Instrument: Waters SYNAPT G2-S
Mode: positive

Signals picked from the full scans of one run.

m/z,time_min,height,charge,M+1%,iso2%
219.9354,1.84,7.2e2,-,-,-
208.9446,1.84,6.5e2,-,-,-
139.9634,1.84,5.9e2,-,-,-
275.8897,1.84,3.6e2,-,-,-
221.1618,1.84,2.3e2,-,-,-
178.1236,1.84,2.1e2,-,-,-
162.9384,1.84,1.6e2,-,-,-
210.0499,1.84,1.4e2,-,-,-
135.0452,1.84,1.3e2,-,-,-
173.0785,1.91,3.4e3,-,-,-
103.0544,1.91,1.5e3,-,-,-
166.0854,1.91,1.3e3,-,-,-
156.0059,1.91,6.0e2,-,-,-
205.0174,1.91,3.9e2,-,-,-
247.8921,1.91,3.5e2,-,-,-
155.9868,1.91,3.5e2,-,-,-
243.8953,1.91,1.9e2,-,-,-
189.0436,1.97,2.8e3,-,-,-
143.0381,1.97,8.7e2,-,-,-
169.0184,1.97,6.9e2,-,-,-
253.9905,1.97,6.0e2,-,-,-
205.9679,1.97,4.6e2,-,-,-
199.0293,1.97,4.0e2,-,-,-
140.9908,1.97,1.9e2,-,-,-
182.9629,1.97,1.7e2,-,-,-
220.1120,2.03,6.3e2,-,-,-
266.9171,2.03,4.2e2,-,-,-
149.0243,2.03,3.1e2,-,-,-
131.9728,2.03,1.9e2,-,-,-
310.9348,2.03,1.8e2,-,-,-
185.1149,2.03,1.7e2,-,-,-
303.8814,2.03,1.6e2,-,-,-
170.0604,2.11,3.1e3,-,-,-
157.0835,2.11,2.8e3,-,-,-
371.2264,2.11,2.8e3,1,17,-
213.1095,2.11,1.7e3,-,-,-
201.0728,2.11,1.2e3,-,-,-
130.0654,2.11,9.7e2,-,-,-
160.0761,2.11,6.4e2,-,-,-
255.8751,2.11,2.9e2,-,-,-
